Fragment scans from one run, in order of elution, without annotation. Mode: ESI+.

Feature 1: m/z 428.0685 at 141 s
321.0272 4
349.0253 48
367.0358 100
369.0316 20

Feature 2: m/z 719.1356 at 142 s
78.8780 5
228.9525 5
234.0386 67
333.0531 8
354.2308 5
377.0609 21
378.9615 6
416.8098 6
449.0597 100

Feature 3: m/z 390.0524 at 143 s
263.0419 5
280.0022 4
289.0573 6
303.0414 7
321.0272 12
349.0253 55
367.0358 100

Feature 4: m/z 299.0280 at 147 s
90.0372 9
102.0371 22
121.0285 11
128.0526 10
145.0792 46
146.0605 3
162.0396 1
174.0551 12
176.0706 12
206.0265 9
245.1833 1
265.0999 31
299.0275 100

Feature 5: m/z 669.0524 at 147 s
219.9889 10
263.0424 5
289.0579 15
303.0382 12
316.0466 4
321.0274 24
323.0448 3
349.0251 73
367.0359 92
540.0093 3
606.4911 3
625.0616 13
664.7605 3
669.0543 100

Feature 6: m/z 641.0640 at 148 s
219.9884 100
277.0458 37
321.0357 97

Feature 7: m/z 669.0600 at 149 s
152.8554 3
219.9891 16
263.0423 5
280.0052 3
281.0487 4
289.0577 13
302.9403 4
303.0381 16
321.0337 21
348.9852 6
349.0252 71
363.2038 4
367.0358 100
451.4136 4
480.9506 4
540.0100 5
566.9822 4
625.0613 15
669.0526 91

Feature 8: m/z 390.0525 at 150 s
263.0426 4
280.0030 4
289.0579 8
303.0400 7
321.0273 15
349.0254 58
367.0358 100

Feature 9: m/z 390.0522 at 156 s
263.0425 5
280.0031 4
289.0581 9
303.0418 7
321.0314 12
349.0254 58
367.0358 100

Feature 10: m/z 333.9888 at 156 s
136.0426 22
146.0596 4
199.0755 4
288.9760 4
289.0085 100
300.0008 5
301.0078 9
307.0198 14
316.1004 9
320.9980 10
333.9881 46

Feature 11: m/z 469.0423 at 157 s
274.9927 5
289.0085 91
293.0033 7
300.0005 7
307.0188 13
320.9984 16
333.9883 100
351.9994 7
377.9788 14
395.9888 24

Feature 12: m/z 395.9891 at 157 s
274.9929 3
289.0085 100
293.0029 3
300.0009 4
307.0179 15
320.9980 15
333.9881 48
350.0282 25
368.0386 54

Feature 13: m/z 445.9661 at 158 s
168.0088 100
231.9425 27
299.9379 9
445.9658 20

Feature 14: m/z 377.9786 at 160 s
146.0600 3
183.0803 3
274.9929 3
289.0086 100
293.0030 4
300.0002 3
301.0083 5
307.0190 16
320.9986 14
330.0352 3
333.9886 19

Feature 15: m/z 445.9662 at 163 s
168.0089 100
231.9429 25
241.9502 3
299.9372 7
304.9410 4
445.9660 15

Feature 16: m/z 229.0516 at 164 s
120.0443 21
121.0477 43
179.0355 6
180.0272 5
181.0309 43
193.0308 7
209.0452 6
211.0413 100
229.0519 52

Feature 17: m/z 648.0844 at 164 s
206.0275 4
207.0348 3
208.0429 3
289.0079 42
294.9422 3
301.0077 9
307.0187 8
320.9980 7
333.9878 50
378.9867 100
395.9883 3
400.9691 9
401.9691 4
585.0147 19

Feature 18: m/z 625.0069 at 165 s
168.0089 85
200.0138 16
203.9479 7
213.9561 5
229.0167 37
271.9433 4
304.9414 8
400.9685 100
417.9712 67
606.9956 11

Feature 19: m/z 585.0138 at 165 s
206.0269 5
207.0349 4
274.9933 6
276.9305 4
277.9385 9
289.0087 77
293.0035 9
294.9410 7
295.9493 6
298.9929 5
300.0006 5
301.0087 10
307.0191 12
320.9990 10
333.9887 52
377.9789 3
378.9866 100

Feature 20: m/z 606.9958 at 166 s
168.0089 22
200.0138 20
229.0167 45
400.9685 100
606.9960 5

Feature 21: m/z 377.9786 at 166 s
146.0599 4
274.9934 3
289.0086 100
293.0041 4
300.0001 4
301.0083 4
307.0190 16
320.9987 13
333.9883 18

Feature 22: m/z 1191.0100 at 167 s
168.0088 19
200.0139 6
229.0166 25
400.9680 100
401.0170 6
606.9966 23
618.7435 3
768.9717 3
854.8950 4

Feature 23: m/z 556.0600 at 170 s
289.0581 5
303.0381 4
321.0272 11
349.0255 50
367.0361 100
556.0598 5

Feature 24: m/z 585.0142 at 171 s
206.0267 5
207.0348 3
274.9930 4
276.9311 4
277.9387 7
289.0089 72
293.0027 8
294.9413 6
295.9486 5
298.9933 4
300.0002 5
301.0089 8
307.0193 10
320.9981 10
333.9889 53
378.9866 100

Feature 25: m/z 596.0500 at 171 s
371.0063 5
389.0174 100
476.9943 11
578.0428 90

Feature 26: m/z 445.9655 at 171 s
168.0089 100
231.9428 22
241.9516 4
299.9381 8
445.9669 15

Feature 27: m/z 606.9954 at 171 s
168.0088 22
200.0137 22
229.0166 49
367.9876 4
400.9684 100
606.9965 5

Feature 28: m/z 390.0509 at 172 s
263.0430 4
280.0041 4
289.0572 7
303.0413 7
321.0277 12
349.0254 58
367.0360 100

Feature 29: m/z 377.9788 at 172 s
146.0601 3
289.0087 100
293.0040 5
300.0018 4
301.0082 5
307.0190 16
320.9986 14
333.9887 22

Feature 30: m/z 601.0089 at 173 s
276.9315 11
289.0088 100
293.0033 6
294.9417 22
300.0019 7
301.0092 7
307.0195 17
320.9980 13
333.9888 84
481.9517 13

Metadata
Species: Pseudomonas
Instrument: Q Exactive
Study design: Bioactivity-guided fractionation of a crude Pseudomonas extract. The extract was separated by solid-phase extraction steps and numbered fractions, which were analysed by LC-MS/MS.
This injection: fraction: 4
Project: Fractions Pseudomonas
Accession: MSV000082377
